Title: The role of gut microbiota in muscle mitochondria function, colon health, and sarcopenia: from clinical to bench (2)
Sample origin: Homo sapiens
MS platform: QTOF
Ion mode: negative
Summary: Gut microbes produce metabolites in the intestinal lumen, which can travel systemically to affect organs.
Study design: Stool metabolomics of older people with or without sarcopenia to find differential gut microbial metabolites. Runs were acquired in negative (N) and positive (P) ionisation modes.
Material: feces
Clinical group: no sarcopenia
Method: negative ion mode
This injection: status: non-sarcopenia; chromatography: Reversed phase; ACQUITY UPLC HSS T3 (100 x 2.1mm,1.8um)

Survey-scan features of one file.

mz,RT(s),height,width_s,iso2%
410.108,233,1.2e3,4,-
329.030,233,1.2e3,3,-
310.024,233,1.0e3,3,-
123.009,233,9.6e2,4,-
248.092,233,6.8e2,3,-
307.051,233,5.6e2,2,-
351.988,233,5.4e2,3,-
345.100,233,5.3e2,6,-
345.061,233,7.3e2,6,-
408.093,233,7.1e2,4,-
257.009,233,5.9e2,12,-
344.997,233,5.7e2,3,-
223.061,233,5.4e2,3,-
405.118,233,5.1e2,11,-
158.847,233,4.7e2,26,-
299.149,233,3.1e2,2,-
217.108,234,1.4e3,4,-
199.097,234,4.5e2,56,-
363.108,234,4.1e2,4,-
233.093,234,6.9e2,2,-
345.134,234,4.8e2,2,-
185.082,234,4.4e2,3,-
255.124,234,3.5e2,3,-
285.170,235,1.1e3,3,-
305.150,235,7.1e2,3,-
275.056,235,6.5e2,3,-
275.150,235,4.7e2,2,-
564.993,235,4.1e2,3,-
518.274,235,3.4e2,2,-
417.119,235,3.2e2,2,-
327.895,236,5.2e2,2,-
278.103,236,4.9e2,5,-
213.113,236,4.1e2,20,-
527.020,236,3.9e2,3,-
121.066,236,1.3e3,3,-
339.087,236,1.2e3,3,-
325.071,236,1.1e3,3,-
500.122,236,1.0e3,4,-
325.897,236,6.7e2,4,-
221.085,236,6.3e2,2,-
201.835,236,5.0e2,9,-
562.996,236,4.7e2,4,-
398.022,237,7.4e2,3,-
447.140,237,5.9e2,4,-
310.137,237,5.7e2,6,-
309.041,237,3.9e2,3,-
243.897,237,2.8e2,6,-
307.119,237,7.0e2,6,-
197.903,237,3.8e2,4,-
372.129,237,3.7e2,2,-
103.920,237,3.5e2,8,-
170.884,237,3.4e2,8,-
273.040,237,3.1e2,3,-
119.036,237,3.0e2,3,-
403.102,238,1.3e3,3,-
343.082,238,1.0e3,3,-
179.841,238,3.7e2,8,-
593.128,238,3.6e2,14,-
160.810,238,3.1e2,2,-
187.007,238,3.9e2,3,-
217.851,238,3.7e2,9,-
195.933,238,3.1e2,10,-
193.816,238,2.8e2,4,-
215.129,239,5.7e2,35,-
259.119,239,4.7e2,4,-
224.826,239,3.6e2,9,-
223.840,239,5.4e2,10,-
318.909,240,1.2e3,3,-
500.217,240,1.1e3,3,-
361.133,240,6.7e2,6,-
421.129,240,6.3e2,2,-
279.171,240,5.6e2,3,-
314.060,240,5.1e2,4,-
214.030,240,4.7e2,2,-
375.108,240,4.5e2,4,-
317.033,240,4.5e2,3,-
220.846,240,3.4e2,6,-
187.098,240,3.1e2,13,-
316.912,240,1.3e3,3,-
305.150,240,1.3e3,3,-
136.077,240,1.2e3,5,-
386.156,240,1.1e3,6,-
238.074,240,6.9e2,4,-
111.076,240,4.6e2,3,-
376.923,240,3.6e2,2,-
203.832,240,3.3e2,8,-
189.858,240,2.9e2,4,-
241.049,241,5.3e2,4,-
248.092,241,5.2e2,3,-
387.107,241,9.1e2,3,-
304.121,241,5.5e2,9,-
178.027,242,1.4e3,3,-
518.093,242,1.4e3,3,-
134.037,242,1.0e3,3,-
491.074,242,9.5e2,3,-
133.030,242,7.4e2,2,-
491.941,242,7.1e2,2,-
453.967,242,7.1e2,3,-
489.944,242,7.1e2,3,-
427.069,242,6.3e2,3,-
286.165,242,5.0e2,2,-
455.964,242,4.8e2,2,-
241.107,242,4.0e2,3,-
353.891,242,3.7e2,2,-
235.101,242,1.2e3,3,-
238.036,242,5.9e2,2,-
493.072,242,3.9e2,2,-
119.037,242,2.9e2,3,-
261.161,243,1.3e3,6,-
571.183,243,9.1e2,3,-
479.264,243,5.0e2,2,-
489.058,243,3.5e2,4,-
983.990,243,3.3e2,9,-
271.155,243,3.3e2,4,-
263.059,243,7.6e2,3,-
323.080,243,6.4e2,4,-
528.233,244,9.5e2,2,-
289.165,244,5.2e2,3,-
453.082,244,5.1e2,5,-
359.207,244,2.6e2,3,-
407.124,244,1.3e3,3,-
289.044,244,1.1e3,4,-
423.119,244,9.6e2,3,-
349.120,244,9.0e2,4,-
421.104,244,8.0e2,4,-
190.051,244,7.6e2,3,-
265.047,244,7.4e2,3,-
378.155,244,7.1e2,3,-
516.077,244,6.0e2,5,-
218.046,244,6.0e2,3,-
405.109,244,5.1e2,4,-
346.972,244,5.0e2,3,-
286.069,244,4.9e2,3,-
425.134,244,3.4e2,2,-
234.041,244,3.2e2,2,-
72.994,244,3.2e2,2,-
131.038,244,2.9e2,2,-
146.062,245,9.4e2,4,-
431.121,245,9.2e2,2,-
132.046,245,7.6e2,4,-
262.024,245,6.9e2,5,-
366.904,245,4.6e2,3,-
437.098,245,4.5e2,2,-
365.031,245,4.2e2,4,-
191.046,245,4.1e2,2,-
439.112,245,3.9e2,2,-
362.055,245,3.6e2,3,-
407.178,245,3.3e2,3,-
263.095,245,3.2e2,2,-
176.071,245,3.0e2,2,-
236.056,245,1.1e3,4,-
324.015,245,8.2e2,4,-
383.077,245,7.6e2,3,-
332.926,245,4.6e2,3,-
385.091,246,8.9e2,4,-
333.097,246,5.7e2,3,-
153.092,246,1.2e3,4,-
375.107,246,1.0e3,3,-
245.139,246,4.4e2,2,-
259.118,246,4.3e2,2,-
241.144,247,5.9e2,3,-
581.269,247,5.6e2,3,-
259.049,247,4.4e2,2,-
229.144,247,3.0e2,3,-
199.097,248,9.1e2,3,-
493.243,248,8.8e2,6,-
393.118,248,6.3e2,3,-
251.059,248,4.7e2,3,-
259.144,248,1.0e3,4,-
400.138,248,2.7e2,3,-
229.108,249,9.0e2,2,-
303.135,249,7.2e2,5,-
371.136,249,5.1e2,3,-
402.154,249,8.2e2,5,-
327.087,249,6.2e2,3,-
177.845,249,5.0e2,16,-
179.841,249,4.3e2,28,-
185.082,249,3.4e2,3,-
289.164,250,7.4e2,3,-
579.147,250,4.4e2,2,-
271.155,250,3.2e2,5,-
291.126,250,1.3e3,3,-
609.327,250,4.5e2,2,-
465.150,250,3.3e2,2,-
403.188,251,4.6e2,2,-
220.846,251,3.5e2,16,-
607.313,251,3.3e2,3,-
548.103,251,6.2e2,5,-
447.204,251,5.2e2,2,-
198.907,251,3.7e2,15,-
141.093,251,3.0e2,4,-
225.927,252,8.1e2,35,-
222.831,252,6.0e2,38,-
521.084,252,4.3e2,3,-
1036.992,252,2.9e2,2,-
231.123,252,1.2e3,3,-
359.207,252,1.1e3,5,-
358.129,252,1.1e3,4,-
485.107,252,9.1e2,6,-
299.128,252,6.8e2,3,-
457.181,252,4.6e2,2,-
187.861,252,4.5e2,16,-
213.113,252,4.4e2,26,-
170.885,252,3.6e2,16,-
201.888,252,2.8e2,3,-
461.984,253,7.5e2,2,-
245.139,253,4.6e2,4,-
256.822,253,3.7e2,2,-
403.110,253,2.3e2,2,-
518.092,253,1.4e3,5,-
337.120,253,1.3e3,3,-
364.139,253,1.1e3,3,-
361.165,253,7.3e2,3,-
463.982,253,7.2e2,2,-
339.117,253,5.3e2,2,-
495.259,253,4.6e2,2,-
145.862,253,4.1e2,8,-
426.007,253,3.9e2,2,-
99.926,253,3.1e2,11,-
491.074,254,6.8e2,5,-
201.834,254,6.6e2,35,-
345.098,254,5.3e2,6,-
103.921,254,4.2e2,30,-
287.149,254,3.0e2,4,-
387.108,254,5.8e2,3,-
446.145,254,4.2e2,5,-
453.081,254,3.1e2,3,-
203.832,255,4.5e2,34,-
243.898,255,3.4e2,10,-
259.816,255,1.2e3,35,-
168.887,255,5.2e2,18,-
241.107,255,4.7e2,8,-
117.020,255,3.5e2,41,-
489.139,255,3.0e2,3,-
1036.991,255,2.9e2,9,-
428.134,256,4.5e2,3,-
333.135,256,3.4e2,2,-
183.064,256,6.1e2,2,-
189.858,256,3.4e2,10,-
271.191,257,6.3e2,2,-
289.906,257,6.2e2,2,-
477.961,257,5.7e2,2,-
475.964,257,5.4e2,2,-
259.049,257,4.7e2,3,-
439.988,257,4.5e2,2,-
351.100,257,4.3e2,2,-
413.092,257,3.6e2,2,-
400.101,257,3.3e2,2,-
385.167,258,8.1e2,3,-
273.044,258,4.0e2,3,-
193.816,258,3.7e2,11,-
437.054,258,3.0e2,3,-
329.066,258,3.6e2,4,-
363.941,258,2.6e2,5,-
317.103,259,5.2e2,3,-
518.274,259,3.9e2,2,-
363.180,259,9.5e2,3,-
733.274,259,5.5e2,3,-
327.086,259,3.3e2,3,-
423.167,259,3.0e2,10,-
263.096,260,1.0e3,4,-
385.091,260,9.5e2,3,-
341.103,260,5.8e2,2,-
120.076,260,5.7e2,3,-
339.086,260,3.5e2,2,-
243.124,260,3.3e2,8,-
389.159,260,3.3e2,4,-
256.821,260,2.6e2,3,-
164.066,260,8.1e2,3,-
347.113,261,8.0e2,3,-
317.069,261,4.1e2,4,-
409.092,261,3.7e2,3,-
983.990,261,3.6e2,10,-
243.898,262,3.2e2,3,-
158.847,262,3.8e2,34,-
122.894,263,6.5e2,21,-
437.123,263,6.3e2,3,-
255.124,263,3.6e2,3,-
335.161,263,1.0e3,4,-
303.135,263,1.0e3,3,-
259.145,263,9.1e2,2,-
141.017,263,5.1e2,28,-
361.222,264,6.1e2,12,-
443.826,264,4.8e2,3,-
466.291,264,4.6e2,8,-
441.828,264,1.3e3,4,-
439.831,264,1.1e3,4,-
347.080,264,9.5e2,5,-
248.979,264,5.1e2,4,-
341.985,264,3.2e2,2,-
160.107,264,3.2e2,5,-
347.938,265,8.9e2,3,-
406.207,265,5.3e2,7,-
317.102,265,4.9e2,2,-
488.218,265,4.5e2,2,-
377.080,265,4.2e2,4,-
280.130,265,3.9e2,2,-
579.149,265,3.4e2,4,-
319.978,265,3.3e2,2,-
349.936,265,9.3e2,3,-
271.061,265,8.9e2,4,-
311.962,265,8.7e2,3,-
313.958,265,6.7e2,3,-
232.984,265,5.9e2,3,-
227.129,265,4.4e2,44,-
169.087,265,4.0e2,2,-
233.139,265,3.8e2,16,-
394.150,266,9.9e2,4,-
209.080,266,9.2e2,4,-
173.082,266,5.5e2,2,-
367.130,266,5.4e2,4,-
295.097,266,5.2e2,3,-
269.082,266,3.8e2,2,-
273.170,266,3.7e2,3,-
331.154,266,1.1e3,5,-
267.091,266,7.3e2,4,-
503.191,266,3.2e2,2,-
414.187,267,6.5e2,6,-
401.123,267,5.3e2,5,-
359.076,267,1.3e3,4,-
178.834,267,8.0e2,17,-
400.172,267,7.2e2,3,-
375.149,267,6.9e2,10,-
482.287,267,5.4e2,3,-
193.816,267,2.7e2,2,-
487.235,268,1.0e3,3,-
333.109,268,7.0e2,2,-
329.103,268,3.2e2,3,-
649.285,268,4.1e2,6,-
313.071,268,3.3e2,2,-
1036.993,268,3.3e2,8,-
351.191,269,9.1e2,5,-
220.115,269,8.1e2,3,-
257.165,269,4.2e2,4,-
381.191,269,3.5e2,2,-
201.114,269,2.9e2,7,-
229.108,269,1.1e3,3,-
477.248,270,1.3e3,3,-
609.328,270,1.1e3,5,-
407.174,270,3.8e2,21,-
241.144,270,5.9e2,3,-
273.170,270,4.9e2,9,-
389.253,270,4.4e2,13,-
269.045,270,3.9e2,5,-
379.187,270,3.7e2,11,-
144.045,271,1.3e3,3,-
201.802,271,6.7e2,36,-
217.850,271,4.1e2,14,-
127.871,271,3.2e2,13,-
486.224,271,3.2e2,5,-
119.037,271,2.7e2,6,-
223.841,271,6.3e2,35,-
243.124,271,6.1e2,10,-
530.250,271,4.8e2,3,-
170.884,271,3.7e2,4,-
191.071,272,1.4e3,3,-
331.119,272,5.2e2,4,-
212.129,272,4.9e2,5,-
285.964,272,3.3e2,10,-
243.030,272,1.4e3,5,-
489.139,272,9.9e2,3,-
220.846,272,4.5e2,15,-
243.898,272,4.5e2,10,-
349.096,273,1.4e3,4,-
198.907,273,2.6e2,5,-
209.949,273,8.6e2,16,-
195.933,274,5.1e2,36,-
177.845,274,3.6e2,15,-
293.103,274,1.2e3,3,-
452.118,274,8.8e2,3,-
343.118,274,7.6e2,3,-
549.964,274,7.2e2,2,-
551.962,274,7.1e2,3,-
411.105,274,6.9e2,2,-
487.091,274,5.3e2,3,-
160.106,274,4.6e2,14,-
474.101,274,4.5e2,2,-
283.967,274,4.3e2,15,-
489.211,275,4.9e2,4,-
347.160,275,4.4e2,3,-
513.987,275,4.3e2,2,-
329.102,275,4.0e2,4,-
213.113,275,3.7e2,10,-
343.081,275,8.3e2,3,-
350.180,275,6.6e2,6,-
412.171,275,4.5e2,6,-
387.107,275,3.5e2,3,-
461.184,275,3.0e2,3,-
255.114,276,7.0e2,3,-
224.827,276,4.8e2,35,-
293.139,276,3.4e2,2,-
268.989,276,3.4e2,3,-
271.191,276,7.4e2,2,-
385.168,276,5.6e2,7,-
299.880,276,5.1e2,3,-
321.181,276,3.8e2,4,-
245.139,277,1.3e3,4,-
220.023,277,1.3e3,3,-
296.008,277,8.7e2,4,-
369.064,277,8.4e2,2,-
